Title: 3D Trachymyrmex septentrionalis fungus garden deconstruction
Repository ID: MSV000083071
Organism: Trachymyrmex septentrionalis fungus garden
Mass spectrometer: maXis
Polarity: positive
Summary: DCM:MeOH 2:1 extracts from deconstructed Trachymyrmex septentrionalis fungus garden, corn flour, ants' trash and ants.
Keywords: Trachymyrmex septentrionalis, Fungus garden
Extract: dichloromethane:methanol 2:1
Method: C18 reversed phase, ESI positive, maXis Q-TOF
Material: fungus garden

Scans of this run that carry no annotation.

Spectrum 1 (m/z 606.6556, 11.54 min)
95.0873=0.03
109.1053=0.04
267.2699=0.07
282.3202=0.04
284.2960=0.04
284.3323=0.06
296.3253=0.05
300.3292=0.03
323.3306=0.06
328.3642=0.04
340.4004=0.04
352.3927=0.07
604.6474=0.04
606.6512=1.00

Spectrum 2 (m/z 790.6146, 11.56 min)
163.9944=0.05
187.0350=0.09
297.0925=0.04
322.2752=0.04
391.2047=0.05
420.2656=0.23
421.2778=0.11
722.6284=1.00
723.6241=0.45
724.6285=0.18

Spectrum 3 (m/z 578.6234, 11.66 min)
115.9694=0.22
215.0405=0.29
267.2698=0.30
283.2698=0.24
284.3306=0.49
295.2892=0.22
300.3279=1.00
301.3248=0.24
321.1516=0.25
326.3706=0.30
338.3912=0.25
562.6395=0.27
575.5119=0.24
576.6155=0.37

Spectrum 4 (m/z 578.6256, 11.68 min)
137.1283=0.06
249.1848=0.07
268.2971=0.23
282.3109=0.12
283.0229=0.07
300.3294=0.27
301.3307=0.06
310.3207=0.07
324.3318=0.11
324.3667=0.12
352.3865=0.07
562.6268=0.08
576.4098=0.07
578.6224=1.00

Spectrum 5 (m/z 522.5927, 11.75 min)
95.0919=0.06
130.1224=0.05
183.1765=0.04
240.2374=0.05
267.2628=0.04
268.3010=0.10
270.2766=0.06
270.3218=0.09
272.2954=0.05
282.3162=0.05
296.3300=0.07
491.2828=0.05
520.5872=0.07
522.5947=1.00

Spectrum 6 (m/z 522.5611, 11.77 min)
109.1041=0.55
113.0811=0.41
183.1727=0.53
184.2030=0.52
239.2345=0.72
267.2660=0.43
269.2943=0.54
270.3120=0.90
272.2962=0.45
282.3140=0.48
285.3376=0.45
296.3298=1.00
520.3267=0.43
520.5709=0.82

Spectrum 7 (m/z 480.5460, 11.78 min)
228.2709=0.04
269.2999=0.03
274.9825=0.04
282.2938=0.03
282.3199=0.05
310.3433=0.06
312.3484=0.04
328.3551=0.23
338.3756=0.04
340.3854=0.05
356.3887=0.15
395.2791=0.04
478.5241=0.06
480.5462=1.00

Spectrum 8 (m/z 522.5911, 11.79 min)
268.2969=0.24
269.3004=0.06
270.3163=0.15
272.3091=0.08
282.3154=0.06
284.3323=0.09
293.1521=0.07
310.3491=0.06
351.1995=0.05
520.5767=0.14
522.5951=1.00

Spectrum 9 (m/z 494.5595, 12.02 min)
137.1315=0.06
284.3346=0.10
300.3259=0.46
301.3301=0.05
318.7904=0.05
324.3289=0.11
336.3577=0.06
336.8058=0.06
342.3328=0.06
354.8203=0.06
365.1684=0.05
381.8074=0.05
386.2415=0.06
494.5641=1.00

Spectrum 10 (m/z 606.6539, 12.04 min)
267.2704=0.06
282.3174=0.05
284.3336=0.06
296.3313=0.04
298.3073=0.04
323.3274=0.06
328.3549=0.04
340.3907=0.05
352.4001=0.06
353.3919=0.05
356.3846=0.04
590.6566=0.04
604.6439=0.04
606.6531=1.00

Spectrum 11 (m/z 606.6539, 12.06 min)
282.3250=0.03
296.3338=0.12
297.3380=0.03
323.3312=0.08
324.3421=0.03
326.3798=0.04
328.3549=0.03
340.3924=0.04
352.3901=0.06
590.6171=0.03
603.4092=0.04
604.6445=0.04
604.6857=0.04
606.6553=1.00

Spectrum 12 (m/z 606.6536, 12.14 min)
109.0990=0.02
267.2640=0.03
284.3311=0.03
296.2992=0.02
296.3301=0.07
323.2784=0.02
323.3311=0.04
340.3912=0.02
352.3983=0.05
437.1869=0.01
590.6710=0.03
604.6335=0.03
604.6717=0.02
606.6514=1.00

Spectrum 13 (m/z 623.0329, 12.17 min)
247.9305=0.09
289.9389=0.10
331.9548=0.15
393.9674=0.26
413.9756=0.17
415.9707=0.13
455.9859=0.27
475.9931=0.25
477.9884=0.46
540.0062=1.00
541.0037=0.13
558.0162=0.31
620.7069=0.31
623.0318=0.90

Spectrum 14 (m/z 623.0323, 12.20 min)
331.9564=0.11
333.9476=0.08
351.9606=0.08
393.9696=0.21
413.9739=0.16
415.9714=0.22
455.9876=0.29
475.9932=0.22
477.9886=0.33
540.0056=1.00
541.0107=0.11
558.0168=0.33
620.7062=0.26
623.0314=0.98

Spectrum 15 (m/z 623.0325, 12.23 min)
226.9519=0.18
289.9441=0.10
291.9380=0.11
331.9529=0.16
393.9698=0.21
413.9824=0.16
415.9726=0.18
455.9886=0.17
475.9962=0.32
477.9880=0.40
540.0070=0.90
558.0166=0.35
620.7019=0.11
623.0319=1.00

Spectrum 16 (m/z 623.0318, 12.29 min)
226.9539=0.09
289.9473=0.13
331.9560=0.12
351.9578=0.15
393.9693=0.26
413.9765=0.18
415.9724=0.18
455.9876=0.24
475.9935=0.26
477.9911=0.41
540.0053=1.00
541.0076=0.11
558.0201=0.40
623.0323=0.94

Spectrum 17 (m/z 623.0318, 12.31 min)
289.9443=0.09
331.9559=0.09
351.9591=0.11
393.9704=0.25
413.9763=0.12
415.9734=0.16
455.9860=0.17
457.9842=0.08
475.9921=0.21
477.9897=0.41
540.0051=1.00
541.0115=0.12
558.0145=0.37
623.0327=1.00

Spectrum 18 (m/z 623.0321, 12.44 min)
289.9427=0.08
331.9528=0.15
351.9599=0.11
393.9704=0.23
413.9778=0.17
415.9715=0.16
455.9876=0.19
457.9849=0.08
475.9954=0.21
477.9898=0.38
540.0059=1.00
541.0100=0.10
558.0175=0.30
623.0335=0.87

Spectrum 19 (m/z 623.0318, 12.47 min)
289.9426=0.07
331.9528=0.13
351.9616=0.08
393.9699=0.20
413.9762=0.16
415.9732=0.15
455.9864=0.21
457.9862=0.08
475.9928=0.20
477.9878=0.40
540.0052=0.97
541.0110=0.12
558.0144=0.30
623.0312=1.00

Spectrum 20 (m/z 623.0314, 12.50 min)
289.9433=0.06
331.9524=0.12
351.9601=0.08
393.9709=0.22
413.9756=0.15
415.9719=0.13
455.9870=0.17
457.9820=0.06
475.9938=0.23
477.9890=0.38
540.0063=0.96
541.0068=0.13
558.0178=0.31
623.0325=1.00

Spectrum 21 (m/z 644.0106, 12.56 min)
210.9261=0.10
238.9174=0.06
282.8798=0.09
284.9215=0.10
315.8441=0.06
337.7722=0.06
339.1092=0.06
499.3420=0.07
517.9910=0.07
540.0058=0.08
584.0437=0.06
602.0186=0.14
622.0222=0.10
644.0103=1.00

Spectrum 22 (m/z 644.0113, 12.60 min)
232.9261=0.08
250.9403=0.11
252.9422=0.08
364.8632=0.07
481.6879=0.07
505.3398=0.07
518.0118=0.08
562.0121=0.08
602.0290=0.28
603.0166=0.08
622.0247=0.11
638.7714=0.08
639.9814=0.07
644.0126=1.00

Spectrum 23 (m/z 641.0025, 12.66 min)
282.8803=0.06
284.9194=0.09
343.3697=0.06
439.8047=0.06
445.1992=0.06
472.2209=0.06
518.0102=0.07
540.0016=0.07
562.0060=0.06
601.9484=0.09
602.0214=1.00
602.9528=0.06
603.0126=0.07
622.0288=0.17

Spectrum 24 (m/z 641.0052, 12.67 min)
292.9571=0.06
418.8350=0.06
501.1513=0.06
518.0131=0.10
542.0008=0.08
546.0184=0.06
596.7933=0.06
601.8660=0.06
601.9188=0.06
602.0230=1.00
603.0237=0.16
604.0453=0.08
622.0357=0.09
640.9994=0.10

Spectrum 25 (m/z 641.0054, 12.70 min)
232.9310=0.06
266.9047=0.06
380.8978=0.06
418.0944=0.07
420.9175=0.06
477.0095=0.07
503.5172=0.06
539.9993=0.12
582.0069=0.12
602.0242=1.00
603.0335=0.16
622.0224=0.15
631.0040=0.08
641.0018=0.12

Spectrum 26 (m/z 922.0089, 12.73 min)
250.9414=0.11
281.1933=0.05
289.9383=0.05
477.7562=0.05
505.3845=0.06
576.4586=0.06
596.6606=0.06
602.0300=0.06
622.0261=0.22
642.6296=0.07
705.9764=0.07
709.9950=0.05
750.5920=0.05
922.0112=1.00

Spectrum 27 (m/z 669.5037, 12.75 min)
478.9827=0.06
501.8824=0.04
540.0019=0.09
567.3781=0.04
601.9464=0.05
602.0325=0.18
603.0317=0.06
622.0273=1.00
623.0307=0.15
638.7346=0.05
641.0220=0.14
641.5050=0.08
648.9883=0.05

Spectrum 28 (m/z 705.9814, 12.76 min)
443.1630=0.06
476.0029=0.08
493.7641=0.06
504.1789=0.07
539.9871=0.13
602.0214=0.32
603.0256=0.17
622.0335=0.15
624.8073=0.06
643.9343=0.06
644.0076=1.00
645.0289=0.16
659.8355=0.06
705.9799=0.52

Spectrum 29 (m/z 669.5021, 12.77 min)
214.9201=0.04
520.0156=0.04
540.0046=0.05
582.0122=0.06
602.0233=0.26
622.0296=1.00
623.0389=0.13
624.0234=0.05
640.9838=0.06
641.5053=0.05
648.9966=0.05
655.9228=0.04

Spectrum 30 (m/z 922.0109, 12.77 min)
348.8994=0.07
395.8824=0.06
438.7201=0.08
524.5322=0.06
529.4031=0.05
556.7743=0.06
601.9168=0.07
602.9949=0.05
609.3846=0.07
622.0355=0.32
722.9863=0.06
800.9614=0.06
826.4112=0.06
922.0068=1.00

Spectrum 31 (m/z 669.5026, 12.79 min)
156.0146=0.05
540.0028=0.15
549.9065=0.05
582.0112=0.08
602.0273=0.35
603.0099=0.04
611.8542=0.05
621.5554=0.04
621.9403=0.06
622.0287=1.00
623.0370=0.21
624.0189=0.08
641.0087=0.06
648.9969=0.07

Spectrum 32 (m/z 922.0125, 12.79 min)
150.9866=0.06
206.9257=0.07
301.1357=0.06
305.1781=0.06
421.8709=0.06
527.8960=0.07
551.8928=0.06
554.2054=0.06
622.0272=0.32
688.5208=0.06
706.9982=0.06
756.9628=0.07
757.7184=0.09
922.0131=1.00

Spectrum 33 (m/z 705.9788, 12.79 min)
331.3297=0.04
539.9663=0.04
553.1709=0.05
602.0178=0.31
622.0178=0.17
644.0134=1.00
645.0148=0.19
685.9700=0.08
705.9781=0.36

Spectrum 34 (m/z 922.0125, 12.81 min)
279.9405=0.06
301.1429=0.05
305.1729=0.06
336.8510=0.06
525.9594=0.06
542.8034=0.07
622.0280=0.43
623.0318=0.08
644.0153=0.06
705.9756=0.09
726.8458=0.05
778.9145=0.06
790.9905=0.05
922.0160=1.00

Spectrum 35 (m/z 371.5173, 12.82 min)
120.9785=0.65
125.9917=0.74
138.9893=0.83
155.0039=0.62
249.9664=0.81
297.9938=1.00
307.9922=0.87
309.9646=0.69
317.9960=0.82
353.9513=0.69

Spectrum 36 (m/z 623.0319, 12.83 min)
289.9440=0.07
331.9544=0.13
351.9610=0.09
393.9708=0.24
413.9769=0.15
415.9713=0.14
455.9871=0.22
457.9826=0.08
475.9942=0.24
477.9894=0.41
540.0065=1.00
541.0084=0.13
558.0167=0.34
623.0319=0.90

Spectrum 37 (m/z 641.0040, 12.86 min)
455.9846=0.05
540.0065=0.09
562.0077=0.05
582.0128=0.09
602.0234=1.00
603.0279=0.15
641.0051=0.12

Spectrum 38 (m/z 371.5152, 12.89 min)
119.9829=0.51
138.9911=0.96
230.9541=0.56
247.9307=0.58
287.9825=0.60
288.9887=0.69
297.9857=1.00
311.9440=0.56
318.0017=0.78
353.1419=0.53
355.9510=0.62

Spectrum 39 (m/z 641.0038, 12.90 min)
518.0054=0.06
538.0159=0.05
540.0143=0.04
582.0001=0.04
602.0253=1.00
603.0246=0.23
617.9732=0.04
619.9571=0.07
622.0294=0.13
637.9688=0.04

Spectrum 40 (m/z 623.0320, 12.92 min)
289.9433=0.07
331.9539=0.12
351.9591=0.08
393.9698=0.23
413.9759=0.15
415.9718=0.14
455.9871=0.22
457.9842=0.06
475.9933=0.23
477.9886=0.39
540.0053=1.00
541.0098=0.12
558.0163=0.33
623.0320=0.96

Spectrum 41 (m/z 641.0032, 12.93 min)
292.9107=0.04
517.9982=0.06
540.0060=0.05
582.0062=0.08
602.0240=1.00
603.0334=0.08

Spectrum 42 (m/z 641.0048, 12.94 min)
267.9429=0.04
518.0038=0.11
582.0151=0.12
583.0203=0.04
602.0212=1.00
603.0304=0.17
622.0189=0.05
623.0338=0.04
641.0023=0.13

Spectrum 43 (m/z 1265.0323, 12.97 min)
266.8939=0.06
319.1761=0.06
622.0304=0.28
644.0087=1.00
645.0182=0.18
646.0062=0.05
680.6132=0.05
755.0515=0.05
804.2727=0.06
814.5906=0.05
817.3587=0.05
821.6795=0.07
889.9497=0.05
975.4219=0.05

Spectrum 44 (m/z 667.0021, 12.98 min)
540.0063=0.12
602.0223=0.36
622.0306=1.00
623.0196=0.15
640.9990=0.04
648.9670=0.04

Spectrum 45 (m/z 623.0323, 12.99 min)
289.9429=0.07
331.9525=0.12
351.9608=0.08
393.9698=0.21
413.9771=0.13
415.9715=0.15
455.9877=0.19
457.9818=0.07
475.9936=0.22
477.9885=0.38
540.0063=1.00
541.0100=0.11
558.0174=0.31
623.0326=0.94

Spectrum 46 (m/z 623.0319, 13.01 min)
289.9429=0.09
331.9542=0.12
351.9603=0.09
393.9701=0.25
413.9767=0.14
415.9708=0.13
455.9865=0.22
457.9838=0.07
475.9930=0.26
477.9893=0.43
540.0050=1.00
541.0085=0.13
558.0150=0.38
623.0318=0.98

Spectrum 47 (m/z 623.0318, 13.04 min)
289.9446=0.07
331.9536=0.12
351.9592=0.09
393.9698=0.24
413.9763=0.15
415.9734=0.14
455.9857=0.21
457.9810=0.06
475.9928=0.28
477.9896=0.43
540.0062=1.00
541.0088=0.13
558.0160=0.34
623.0323=0.99

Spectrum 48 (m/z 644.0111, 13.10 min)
191.9569=0.06
351.9646=0.07
393.9724=0.08
455.9872=0.14
518.0086=0.14
538.0057=0.12
582.0084=0.12
597.9784=0.07
602.0227=1.00
603.0223=0.18
616.0129=0.07
617.9684=0.07
639.9615=0.08
644.0082=0.90

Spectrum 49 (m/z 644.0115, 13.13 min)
336.9274=0.07
437.9949=0.07
517.9982=0.06
518.0289=0.07
519.0056=0.10
539.9930=0.13
582.0146=0.14
582.9154=0.06
602.0258=0.71
603.0265=0.18
622.0236=0.06
637.9840=0.16
640.9995=0.06
644.0126=1.00

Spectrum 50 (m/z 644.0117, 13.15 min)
110.9835=0.09
393.9647=0.08
457.9930=0.08
477.9942=0.09
517.9969=0.09
522.0016=0.08
540.0026=0.11
542.0052=0.10
582.0180=0.13
601.9598=0.10
602.0255=0.81
603.0356=0.18
639.9616=0.11
644.0114=1.00

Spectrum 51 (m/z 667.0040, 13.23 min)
540.0129=0.09
582.0165=0.06
602.0179=0.21
619.4691=0.04
621.9349=0.05
622.0255=1.00
623.0344=0.13

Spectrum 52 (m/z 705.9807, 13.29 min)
421.2144=0.05
435.9784=0.05
536.1539=0.05
582.0197=0.12
602.0164=0.38
603.0172=0.07
604.0502=0.07
644.0085=1.00
645.0049=0.11
657.9618=0.06
665.9726=0.06
677.9817=0.06
685.9783=0.08
705.9816=0.30

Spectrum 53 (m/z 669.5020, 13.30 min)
251.0590=0.05
540.0007=0.15
602.0206=0.11
602.0594=0.08
622.0284=1.00
623.0322=0.07
624.0630=0.09
641.4902=0.05

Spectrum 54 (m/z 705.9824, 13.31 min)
430.8844=0.05
441.2946=0.04
498.9309=0.04
561.9667=0.05
563.0135=0.04
581.9606=0.06
582.0311=0.05
602.0237=0.37
622.0226=0.06
644.0129=1.00
645.0127=0.15
657.9852=0.06
659.9710=0.06
705.9923=0.28

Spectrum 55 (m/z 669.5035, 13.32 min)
155.0131=0.04
186.9620=0.04
359.2739=0.05
477.9710=0.05
540.0011=0.14
557.9908=0.05
602.0273=0.17
622.0285=1.00
623.0327=0.21
624.0336=0.07
640.9921=0.04

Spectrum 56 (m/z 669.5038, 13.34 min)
297.0631=0.06
433.9539=0.05
539.9978=0.12
540.0276=0.10
558.0269=0.07
586.7269=0.08
602.0229=0.23
622.0292=1.00
623.0298=0.16
624.0301=0.08
640.9942=0.08
649.5236=0.05
649.9723=0.07
659.9689=0.07

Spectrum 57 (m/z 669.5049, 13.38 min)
323.9544=0.06
350.0177=0.05
351.9495=0.07
395.9585=0.06
477.9897=0.08
520.0109=0.09
540.0072=0.13
582.0084=0.08
602.0192=0.18
621.9570=0.06
622.0301=1.00
623.0307=0.17
642.0093=0.08
653.9525=0.06

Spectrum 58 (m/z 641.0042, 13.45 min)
300.9735=0.05
339.0103=0.05
434.8360=0.04
539.9902=0.05
561.9972=0.07
577.9460=0.04
582.0082=0.05
602.0234=1.00
603.0352=0.17
604.0630=0.04

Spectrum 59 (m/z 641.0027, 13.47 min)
518.0130=0.04
561.9952=0.04
602.0215=1.00
603.0269=0.13

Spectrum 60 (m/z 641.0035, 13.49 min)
270.9758=0.04
336.9509=0.06
518.0158=0.07
537.6997=0.05
539.9997=0.13
581.9922=0.05
602.0237=1.00
603.0264=0.19
604.0388=0.04
622.0167=0.06
641.0026=0.15

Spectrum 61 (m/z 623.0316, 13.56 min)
289.9420=0.07
331.9530=0.10
351.9603=0.08
393.9694=0.22
413.9757=0.14
415.9728=0.13
455.9868=0.20
457.9839=0.07
475.9936=0.24
477.9896=0.37
540.0056=1.00
541.0092=0.11
558.0159=0.34
623.0327=0.97

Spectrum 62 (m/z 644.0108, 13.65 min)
106.9943=0.07
291.9352=0.06
455.9819=0.12
518.0007=0.18
542.0156=0.10
562.0145=0.16
582.0187=0.23
583.0264=0.12
602.0147=0.96
603.0314=0.19
637.9642=0.07
639.9596=0.13
640.9741=0.13
644.0114=1.00

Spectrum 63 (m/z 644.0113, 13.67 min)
364.7604=0.08
393.9717=0.13
437.9928=0.07
502.9932=0.08
538.0095=0.11
582.0151=0.42
583.0063=0.09
602.0247=1.00
603.0252=0.32
604.0203=0.09
617.9631=0.07
639.9797=0.10
641.0103=0.09
644.0103=0.93

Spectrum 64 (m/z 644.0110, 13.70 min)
124.0030=0.06
250.9756=0.06
352.8138=0.06
359.0178=0.05
521.9941=0.07
540.0112=0.06
562.0046=0.06
582.0154=0.08
602.0195=0.87
603.0286=0.21
617.9565=0.07
639.9870=0.06
640.9865=0.08
644.0150=1.00

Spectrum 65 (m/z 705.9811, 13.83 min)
337.2113=0.05
470.9611=0.06
518.0065=0.08
555.9641=0.06
602.0283=0.41
603.0380=0.07
622.0494=0.07
639.9723=0.07
644.0165=1.00
645.0150=0.20
646.0249=0.06
685.9750=0.06
703.9733=0.06
705.9863=0.66

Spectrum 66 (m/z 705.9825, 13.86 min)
138.9963=0.05
290.9319=0.05
331.2006=0.05
562.0062=0.06
582.0255=0.06
602.0207=0.23
603.0268=0.10
622.0209=0.11
640.0072=0.05
644.0129=1.00
645.0067=0.24
646.0352=0.08
685.9982=0.09
705.9789=0.64

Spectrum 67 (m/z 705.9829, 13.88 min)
428.8240=0.06
484.8560=0.06
496.9857=0.06
540.0058=0.10
582.0152=0.13
583.0150=0.07
602.0198=0.25
603.0222=0.11
619.9590=0.05
644.0098=1.00
645.0084=0.06
646.0019=0.09
685.9849=0.06
705.9856=0.39

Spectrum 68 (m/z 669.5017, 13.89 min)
250.9144=0.06
288.0435=0.07
520.0060=0.08
539.9946=0.16
601.8864=0.06
602.0219=0.34
621.9476=0.05
622.0311=1.00
623.0357=0.19
624.0250=0.06
648.9904=0.09
649.1086=0.06
667.0706=0.07

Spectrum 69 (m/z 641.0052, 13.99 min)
393.9723=0.05
435.9814=0.04
477.9910=0.04
518.0120=0.06
539.9920=0.08
581.9898=0.04
582.0298=0.09
602.0205=1.00
603.0386=0.18
622.0286=0.06
641.0057=0.13

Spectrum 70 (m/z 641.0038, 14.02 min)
319.0200=0.04
518.0100=0.05
540.0078=0.04
582.0204=0.10
602.0229=1.00
603.0191=0.10
622.0254=0.05
640.9976=0.12
